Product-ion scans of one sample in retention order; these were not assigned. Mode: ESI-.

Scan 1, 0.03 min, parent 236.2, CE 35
(131.3; 3); (134.2; 14); (135.3; 3); (136.1; 35); (137.4; 6); (145.2; 6); (151.0; 6); (155.5; 6); (160.4; 2); (161.0; 4); (173.0; 2); (173.4; 7); (174.5; 4); (189.5; 8); (191.3; 8); (191.7; 3); (195.4; 5); (197.5; 7); (199.5; 100); (215.2; 19); (217.4; 14); (218.2; 6)

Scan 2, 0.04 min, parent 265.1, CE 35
(109.3; 16); (110.3; 10); (112.2; 7); (116.4; 4); (122.3; 11); (136.3; 4); (146.4; 30); (148.4; 12); (156.5; 11); (160.2; 15); (170.6; 16); (180.2; 25); (194.3; 7); (204.5; 14); (216.4; 67); (217.1; 3); (224.1; 12); (244.3; 100); (246.5; 8)

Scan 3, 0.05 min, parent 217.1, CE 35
(110.3; 63); (112.2; 23); (128.2; 43); (132.3; 41); (132.8; 2); (134.1; 7); (152.3; 90); (153.3; 20); (154.3; 26); (155.1; 3); (156.3; 82); (158.3; 25); (170.6; 60); (172.3; 46); (176.4; 100); (188.5; 35); (189.2; 4); (196.3; 93); (197.2; 5); (198.8; 54); (217.3; 47)

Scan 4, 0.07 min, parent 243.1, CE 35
(118.4; 10); (128.2; 8); (130.4; 32); (146.8; 3); (148.2; 5); (154.4; 16); (158.5; 26); (159.3; 9); (162.6; 16); (166.4; 10); (174.2; 11); (174.8; 17); (178.2; 6); (180.3; 10); (181.7; 30); (182.2; 68); (194.3; 46); (198.1; 15); (202.4; 45); (214.1; 6); (222.4; 100); (224.3; 11); (243.1; 29)

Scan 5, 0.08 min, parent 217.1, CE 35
(112.2; 34); (126.1; 37); (128.3; 23); (132.4; 33); (146.1; 2); (146.5; 29); (152.1; 60); (152.4; 34); (156.3; 34); (156.8; 28); (168.2; 40); (170.7; 29); (172.3; 11); (176.3; 14); (176.8; 11); (186.1; 9); (188.4; 46); (196.6; 100); (198.2; 36); (199.1; 8); (217.4; 24)

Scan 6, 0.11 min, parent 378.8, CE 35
(154.2; 5); (170.5; 26); (184.9; 5); (190.1; 5); (190.5; 14); (194.3; 13); (196.2; 8); (198.4; 15); (204.5; 19); (205.6; 14); (210.3; 27); (214.4; 19); (230.4; 30); (232.5; 22); (250.2; 6); (254.0; 8); (254.6; 16); (272.3; 7); (274.3; 26); (278.3; 7); (288.2; 6); (290.3; 5); (292.3; 10); (296.2; 8); (298.1; 47); (302.1; 8); (310.4; 27); (312.3; 6); (314.4; 38); (316.5; 17); (318.4; 100); (330.5; 15); (332.3; 20); (338.4; 92); (358.5; 98); (360.2; 38)

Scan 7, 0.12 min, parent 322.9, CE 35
(112.4; 16); (142.0; 2); (149.9; 4); (154.2; 20); (174.4; 25); (178.3; 20); (190.3; 22); (192.5; 39); (194.2; 8); (198.4; 52); (206.7; 13); (216.4; 24); (218.3; 48); (219.1; 13); (219.9; 16); (221.3; 16); (222.6; 21); (234.2; 6); (238.3; 31); (240.2; 3); (242.1; 3); (254.1; 31); (257.8; 5); (258.4; 16); (260.3; 5); (262.3; 32); (262.8; 2); (272.3; 4); (276.4; 15); (282.2; 74); (302.4; 100); (303.0; 12); (304.2; 11); (304.7; 3); (308.1; 2)

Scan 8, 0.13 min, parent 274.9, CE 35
(138.3; 3); (140.1; 19); (146.3; 32); (158.0; 5); (160.3; 5); (163.7; 9); (166.3; 12); (170.4; 53); (186.4; 12); (190.3; 72); (202.2; 8); (206.3; 5); (210.4; 19); (214.6; 39); (230.5; 13); (232.1; 18); (234.4; 5); (254.3; 100); (256.1; 20)

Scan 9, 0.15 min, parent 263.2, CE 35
(108.1; 3); (110.4; 19); (132.0; 12); (134.2; 4); (155.1; 3); (156.2; 13); (158.3; 14); (170.4; 28); (178.4; 19); (179.2; 6); (182.3; 6); (186.4; 7); (194.5; 22); (202.4; 33); (204.3; 2); (214.0; 6); (214.5; 7); (218.7; 22); (220.2; 2); (222.4; 90); (234.5; 6); (241.5; 1); (242.2; 100); (244.3; 9); (262.8; 23); (263.5; 9)

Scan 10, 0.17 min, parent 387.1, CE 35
(167.0; 15); (172.1; 4); (186.4; 14); (213.4; 48); (215.0; 5); (216.2; 5); (216.5; 19); (222.4; 84); (234.3; 3); (238.4; 47); (242.4; 61); (250.2; 11); (254.2; 4); (262.4; 34); (266.5; 14); (280.5; 26); (282.1; 8); (286.2; 3); (298.0; 24); (302.5; 16); (306.3; 100); (307.8; 10); (318.4; 10); (320.4; 8); (322.4; 56); (324.1; 16); (326.5; 59); (338.6; 25); (340.6; 23); (342.5; 15); (346.1; 20); (348.2; 19); (358.7; 13); (366.3; 83); (368.1; 8)

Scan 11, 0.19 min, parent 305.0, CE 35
(152.4; 10); (153.9; 18); (154.5; 67); (160.2; 10); (168.5; 20); (180.5; 83); (192.3; 13); (196.5; 17); (198.5; 30); (200.4; 52); (204.7; 25); (216.4; 40); (220.4; 100); (222.2; 8); (236.2; 18); (238.2; 17); (244.3; 70); (254.4; 23); (256.3; 15); (264.4; 27); (284.3; 33); (286.4; 37)

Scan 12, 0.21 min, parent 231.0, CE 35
(116.2; 7); (120.4; 7); (132.2; 68); (132.9; 5); (142.3; 9); (154.5; 5); (160.4; 22); (162.5; 10); (163.6; 13); (170.5; 9); (182.4; 40); (184.4; 66); (186.3; 11); (190.6; 29); (191.1; 12); (202.8; 2); (210.4; 100); (211.6; 6); (212.2; 27); (231.2; 19)

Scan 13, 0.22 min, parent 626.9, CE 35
(316.3; 12); (324.3; 14); (330.4; 16); (338.4; 38); (340.4; 25); (344.4; 12); (346.6; 12); (352.3; 21); (358.3; 12); (376.5; 17); (380.6; 12); (382.4; 12); (394.5; 17); (398.4; 19); (402.5; 28); (403.2; 12); (410.3; 12); (412.4; 22); (414.5; 19); (418.5; 17); (420.4; 12); (422.6; 39); (442.4; 40); (462.4; 27); (464.6; 13); (480.5; 12); (482.4; 26); (486.4; 16); (502.4; 28); (506.5; 43); (526.5; 21); (542.6; 22); (546.4; 10); (562.4; 16); (606.6; 57); (626.6; 100)

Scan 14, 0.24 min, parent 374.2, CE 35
(118.3; 23); (155.1; 6); (200.3; 100); (205.3; 15); (207.2; 7); (229.4; 41); (235.3; 4); (249.4; 24); (260.2; 2); (269.5; 16); (274.5; 6); (276.3; 3); (280.4; 6); (292.2; 7); (293.4; 12); (305.3; 10); (309.2; 6); (311.4; 26); (313.3; 51); (314.5; 32); (317.3; 5); (333.6; 10); (345.8; 23); (353.5; 90); (354.6; 12); (355.3; 57); (356.5; 12)

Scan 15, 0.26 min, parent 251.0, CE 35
(116.3; 12); (120.3; 7); (136.3; 17); (146.4; 20); (158.2; 7); (160.7; 6); (166.5; 9); (178.4; 21); (182.3; 40); (186.2; 16); (190.4; 28); (192.2; 3); (206.1; 3); (206.6; 17); (210.3; 83); (211.3; 22); (214.5; 67); (222.4; 11); (230.4; 100); (231.1; 13); (251.3; 5)

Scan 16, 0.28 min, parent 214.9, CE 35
(154.5; 16); (155.2; 21); (156.4; 100); (158.1; 12); (194.4; 14); (195.0; 1); (196.3; 13)

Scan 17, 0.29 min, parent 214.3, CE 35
(155.5; 100); (156.4; 29)

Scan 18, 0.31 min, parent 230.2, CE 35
(127.3; 6); (131.6; 10); (132.2; 81); (133.0; 6); (159.2; 3); (165.4; 5); (166.4; 10); (169.5; 13); (184.2; 13); (184.8; 5); (201.5; 6); (229.9; 100); (230.4; 48)

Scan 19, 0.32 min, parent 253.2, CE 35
(116.2; 5); (124.0; 9); (127.8; 3); (128.5; 15); (132.3; 4); (144.5; 12); (149.4; 19); (155.4; 41); (160.3; 13); (164.1; 23); (166.2; 8); (168.3; 6); (180.4; 4); (183.1; 24); (188.6; 12); (190.4; 5); (192.8; 8); (204.4; 31); (206.4; 35); (208.5; 59); (232.4; 100); (234.8; 20); (253.3; 16)

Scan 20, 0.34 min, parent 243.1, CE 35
(128.2; 51); (130.1; 100); (134.2; 24); (138.3; 16); (152.3; 20); (154.1; 18); (170.4; 14); (174.3; 49); (178.2; 61); (180.5; 80); (182.4; 37); (194.3; 18); (197.1; 8); (197.7; 27); (198.4; 67); (202.4; 67); (222.4; 96); (224.4; 27)

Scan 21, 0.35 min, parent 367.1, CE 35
(130.3; 6); (146.6; 6); (147.4; 5); (198.1; 13); (214.2; 25); (218.5; 6); (222.4; 28); (242.3; 57); (262.2; 8); (278.3; 9); (282.3; 8); (292.5; 16); (294.1; 20); (298.3; 30); (300.7; 5); (302.4; 13); (306.5; 58); (318.5; 23); (326.4; 100); (328.5; 11); (330.5; 3); (338.7; 8); (346.4; 38); (348.6; 25); (367.2; 5)

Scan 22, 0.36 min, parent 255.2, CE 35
(104.3; 33); (142.1; 18); (148.3; 6); (152.3; 13); (155.3; 31); (157.4; 6); (158.0; 8); (164.3; 8); (166.3; 12); (170.3; 100); (171.1; 2); (190.3; 7); (191.0; 3); (194.5; 22); (206.6; 12); (208.2; 3); (214.3; 27); (234.5; 34); (236.6; 6); (255.3; 9)

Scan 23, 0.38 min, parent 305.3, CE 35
(132.1; 55); (148.2; 4); (154.3; 46); (154.9; 9); (160.3; 43); (174.8; 34); (176.3; 36); (178.3; 29); (181.1; 7); (186.2; 3); (192.4; 22); (194.2; 3); (196.4; 37); (198.4; 43); (200.5; 38); (202.4; 22); (204.9; 3); (216.2; 4); (216.6; 40); (218.0; 2); (220.3; 75); (220.8; 8); (224.4; 38); (240.2; 10); (244.3; 100); (246.3; 2); (254.2; 3); (260.9; 1); (261.7; 7); (264.4; 97); (266.3; 7); (268.9; 20); (284.3; 73); (285.1; 5)

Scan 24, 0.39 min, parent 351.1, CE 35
(112.4; 10); (128.1; 8); (134.2; 21); (135.2; 39); (136.3; 16); (156.2; 13); (178.1; 8); (196.2; 3); (206.6; 52); (218.9; 4); (220.5; 10); (226.4; 49); (228.2; 3); (246.5; 58); (247.3; 4); (248.0; 5); (248.9; 7); (254.5; 13); (262.4; 16); (264.3; 17); (266.3; 16); (270.1; 3); (272.1; 10); (282.5; 22); (283.6; 13); (284.8; 4); (292.3; 11); (302.5; 18); (304.8; 4); (306.5; 26); (310.4; 46); (310.8; 3); (322.6; 42); (330.4; 100); (331.4; 4); (332.4; 14)

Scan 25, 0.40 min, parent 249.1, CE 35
(112.2; 26); (136.4; 25); (164.4; 12); (176.4; 40); (204.6; 28); (208.6; 17); (228.4; 100); (230.5; 14); (249.2; 37)

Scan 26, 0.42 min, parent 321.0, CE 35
(146.4; 3); (147.3; 53); (148.0; 7); (148.4; 3); (172.4; 10); (176.2; 11); (192.6; 13); (196.2; 13); (212.2; 8); (214.2; 18); (216.3; 63); (232.4; 32); (233.1; 2); (234.5; 3); (236.6; 29); (240.4; 26); (248.2; 2); (252.5; 29); (254.4; 8); (260.3; 41); (272.3; 8); (273.2; 3); (274.2; 20); (276.4; 11); (280.3; 55); (288.0; 10); (292.5; 8); (300.3; 100); (302.0; 5); (305.3; 4); (321.3; 7)

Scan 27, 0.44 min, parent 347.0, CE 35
(114.2; 7); (166.9; 5); (170.4; 8); (178.1; 7); (182.5; 19); (194.3; 7); (198.5; 20); (202.2; 7); (210.2; 4); (214.3; 11); (218.7; 14); (222.5; 22); (231.0; 3); (240.6; 9); (242.1; 10); (244.5; 7); (246.6; 11); (248.3; 13); (258.2; 9); (266.5; 16); (274.3; 4); (278.9; 9); (282.2; 10); (286.2; 9); (286.6; 7); (292.2; 14); (298.1; 12); (304.1; 2); (306.4; 97); (307.9; 5); (311.2; 2); (316.3; 2); (326.4; 100); (327.8; 2); (328.5; 8); (347.4; 16)

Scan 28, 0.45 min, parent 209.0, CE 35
(104.2; 16); (108.4; 13); (116.1; 12); (120.4; 21); (124.2; 40); (142.5; 19); (143.4; 12); (144.2; 80); (145.1; 21); (146.5; 13); (148.5; 16); (154.2; 18); (160.6; 21); (162.5; 18); (164.0; 9); (164.5; 38); (168.3; 32); (172.6; 100); (180.2; 24); (188.0; 13); (188.5; 13)

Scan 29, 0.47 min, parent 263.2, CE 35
(134.1; 6); (136.3; 10); (148.7; 6); (154.4; 20); (158.3; 13); (158.8; 3); (160.2; 3); (162.0; 5); (176.5; 5); (178.4; 6); (182.5; 17); (192.6; 10); (194.4; 30); (198.5; 22); (199.6; 12); (214.4; 6); (218.6; 8); (222.3; 43); (222.9; 3); (242.4; 100); (244.3; 5); (263.3; 10)

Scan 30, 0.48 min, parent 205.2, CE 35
(102.4; 6); (116.4; 56); (117.9; 3); (120.0; 21); (120.4; 18); (128.2; 9); (136.3; 28); (140.2; 27); (140.9; 12); (144.3; 8); (156.4; 20); (158.4; 26); (160.3; 26); (161.1; 6); (164.4; 70); (176.4; 12); (184.5; 100)

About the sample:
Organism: Mus musculus
Acquired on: ABI Sciex 5500 QTrap
Material: embryonic eye lens
Method: EMS with IDA, negative mode, C18
Genotype: Gpx4 knockout
Time: embryonic day 18.5
Run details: sample source: Eye lens tissue
Project: Deficiency in glutathione peroxidase 4 (GPX4) results in abnormal lens development and newborn cataract
